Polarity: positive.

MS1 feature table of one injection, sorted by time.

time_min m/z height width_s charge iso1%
2.33 158.008 1.4e1 2 - -
2.33 142.979 5.1e0 3 - -
2.33 135.957 3.0e0 4 - -
2.34 286.150 1.2e1 5 - -
2.35 186.957 3.0e1 7 - -
2.36 117.940 1.0e1 5 - -
2.36 163.104 5.1e0 3 - -
2.37 139.046 7.6e0 5 - -
2.38 314.184 1.1e1 4 - -
2.38 111.020 1.6e1 12 - -
2.38 140.957 6.1e0 6 - -
2.40 158.003 1.9e1 5 - -
2.40 115.968 1.1e1 5 - -
2.41 347.186 3.0e0 3 - -
2.42 215.138 1.7e1 7 - -
2.42 163.941 3.0e0 3 - -
2.44 169.990 5.1e0 3 - -
2.44 141.958 4.3e1 4 - -
2.44 100.512 1.1e1 3 - -
2.44 136.062 4.1e0 4 - -
2.44 587.277 3.0e0 2 - -
2.46 112.022 7.0e0 5 - -
2.46 258.898 3.0e0 5 - -
2.47 114.076 8.1e0 5 - -
2.47 348.061 4.1e0 3 - -
2.48 348.173 8.1e0 5 - -
2.49 128.952 3.8e1 8 - -
2.50 116.068 1.3e1 3 - -
2.50 130.049 4.1e0 3 - -
2.52 113.000 7.1e0 3 - -
2.53 180.090 1.1e1 4 - -
2.53 143.960 5.1e0 3 - -
2.54 322.085 3.0e0 4 - -
2.55 103.055 4.0e1 4 - -
2.55 168.096 2.6e1 3 - -
2.56 107.051 1.2e1 5 - -
2.58 114.969 1.4e1 9 - -
2.59 131.960 3.0e0 4 - -
2.60 137.062 3.2e1 5 - -
2.60 179.071 2.5e1 3 - -
2.60 111.985 1.5e1 4 - -
2.60 145.927 8.4e0 7 - -
2.60 149.955 8.1e0 4 - -
2.60 100.506 8.0e0 9 - -
2.60 373.186 6.1e0 5 - -
2.60 158.007 2.3e1 7 - -
2.60 338.109 1.3e1 4 - -
2.60 112.522 3.0e0 3 - -
2.61 102.013 6.1e0 8 - -
2.62 241.883 7.1e0 3 - -
2.62 115.963 5.1e0 7 - -
2.63 141.958 4.1e1 4 - -
2.63 215.139 6.6e0 4 - -
2.64 384.008 1.7e1 3 - -
2.64 159.966 1.2e1 5 - -
2.64 309.090 7.1e0 6 - -
2.64 143.121 5.1e0 4 - -
2.65 186.960 2.8e1 8 - -
2.65 423.166 9.1e0 3 - -
2.66 132.102 6.1e0 3 - -
2.66 258.885 4.3e0 5 - -
2.68 114.075 3.4e0 4 - -
2.71 308.103 3.6e1 5 - -
2.71 193.937 3.0e0 3 - -
2.72 100.509 9.1e0 12 - -
2.73 290.172 1.6e1 2 - -
2.73 304.178 1.1e1 3 - -
2.74 157.998 1.5e1 7 - -
2.74 116.074 7.1e0 5 - -
2.75 241.879 5.1e0 7 - -
2.76 102.013 7.1e0 4 - -
2.76 126.965 5.7e0 4 - -
2.77 159.028 2.3e1 3 - -
2.77 138.978 4.1e0 4 - -
2.77 147.081 3.0e0 5 - -
2.78 308.095 3.7e1 3 - -
2.78 516.222 1.8e1 4 1 22
2.78 405.145 1.4e1 3 - -
2.78 242.154 1.3e1 3 - -
2.78 159.968 1.3e1 7 - -
2.78 158.083 1.3e1 6 - -
2.79 322.216 1.5e1 4 - -
2.79 110.015 1.2e1 5 - -
2.79 130.009 8.1e0 5 - -
2.79 120.082 7.1e0 5 - -
2.80 447.251 7.1e0 3 - -
2.80 448.225 3.0e0 3 - -
2.82 159.972 9.5e0 5 - -
2.82 238.942 3.0e0 4 - -
2.82 112.015 1.0e1 5 - -
2.82 155.009 9.1e0 5 - -
2.83 158.008 1.6e1 7 - -
2.84 259.041 3.4e1 3 - -
2.85 154.970 6.1e0 6 - -
2.85 155.082 4.1e0 3 - -
2.85 185.986 3.0e0 4 - -
2.86 387.221 5.1e0 4 - -
2.87 100.508 9.0e0 8 - -
2.87 112.960 8.1e0 6 - -
2.87 143.964 8.1e0 5 - -
2.88 114.971 1.4e1 7 - -
2.88 157.082 7.4e0 5 - -
2.88 114.068 6.1e0 3 - -
2.90 360.208 2.0e1 2 - -
2.90 288.203 1.8e1 3 - -
2.92 229.153 2.4e1 3 - -
2.92 470.128 6.1e0 3 - -
2.93 135.099 2.7e1 4 - -
2.93 158.005 1.6e1 5 - -
2.93 171.999 8.0e0 4 - -
2.93 188.956 3.0e0 4 - -
2.93 335.117 2.0e1 4 - -
2.93 143.959 8.6e0 4 - -
2.93 208.945 6.1e0 2 - -
2.94 307.071 7.1e0 5 - -
2.95 332.221 2.4e1 4 - -
2.95 130.007 9.4e0 3 - -
2.95 355.080 3.0e0 6 - -
2.96 111.982 1.6e1 4 - -
2.97 112.020 9.2e0 6 - -
2.99 143.954 5.1e0 3 - -
2.99 360.229 3.0e0 5 - -
2.99 186.955 2.5e1 8 - -
3.01 115.966 7.1e0 5 - -
3.02 110.021 8.9e0 5 - -
3.03 320.192 8.2e0 3 - -
3.04 447.242 4.1e0 5 - -
3.04 139.023 4.1e0 4 - -
3.05 187.106 9.1e0 3 - -
3.07 117.933 7.1e0 4 - -
3.07 100.510 6.1e0 4 - -
3.09 114.083 4.1e0 4 - -
3.10 186.962 3.6e1 6 - -
3.11 169.986 1.1e1 5 - -
3.11 378.168 5.1e0 6 - -
3.12 116.071 9.1e0 6 - -
3.13 112.959 1.2e1 8 - -
3.14 112.018 1.4e1 5 - -
3.15 186.957 3.4e1 6 - -
3.15 130.005 7.1e0 5 - -
3.16 149.042 3.0e0 4 - -
3.17 110.021 1.1e1 4 - -
3.19 100.510 1.0e1 4 - -
3.19 531.281 6.1e0 3 - -
3.19 158.085 5.1e0 4 - -
3.20 192.069 2.6e1 3 - -
3.20 700.156 1.7e1 5 - -
3.20 190.081 1.5e1 3 - -
3.20 159.088 1.3e1 5 - -
3.21 209.092 2.5e1 4 - -
3.21 282.037 3.0e0 4 - -
3.21 112.968 7.6e0 4 - -
3.23 140.052 2.4e1 3 - -
3.24 177.057 1.1e1 2 - -
3.25 110.017 1.0e1 10 - -
3.25 167.073 5.1e0 6 - -
3.25 182.949 5.1e0 3 - -
3.26 128.951 3.3e1 6 - -
3.26 115.084 4.1e0 5 - -
3.28 114.970 1.1e1 3 - -
3.29 111.020 2.6e1 45 - -
3.30 186.959 2.9e1 6 - -
3.30 728.183 6.1e0 6 - -
3.31 420.152 2.2e1 4 - -
3.31 125.989 3.2e0 4 - -
3.32 375.228 9.1e0 4 - -
3.34 265.156 2.1e1 2 - -
3.34 171.995 1.0e1 6 - -
3.34 788.147 3.0e0 4 - -
3.34 332.136 3.0e0 3 - -
3.35 730.164 3.3e1 3 - -
3.35 227.169 1.6e1 4 - -
3.36 102.098 3.0e0 7 - -
3.37 145.087 1.0e1 3 - -
3.37 581.147 1.8e1 4 - -
3.38 116.075 4.1e0 3 - -
3.40 117.936 1.0e1 6 - -
3.41 259.117 6.1e0 5 - -
3.42 208.935 8.1e0 5 - -
3.42 112.957 8.1e0 4 - -
3.43 193.928 5.1e0 4 - -
3.43 211.092 3.0e0 3 - -
3.45 691.071 3.0e0 5 - -
3.46 788.237 2.0e1 3 - -
3.46 117.932 8.1e0 3 - -
3.46 129.092 4.1e0 4 - -
3.47 186.960 3.2e1 10 - -
3.47 110.015 1.1e1 4 - -
3.47 142.964 6.1e0 5 - -
3.47 253.110 3.0e0 3 - -
3.48 158.004 1.9e1 9 - -
3.48 130.007 1.0e1 4 - -
3.49 131.966 5.1e0 3 - -
3.50 139.996 7.6e0 2 - -
3.50 126.960 6.1e0 2 - -
3.51 156.968 1.3e1 3 - -
3.51 115.966 1.2e1 9 - -
3.52 141.959 3.6e1 5 - -
3.53 100.509 8.0e0 10 - -
3.53 102.011 5.1e0 7 - -
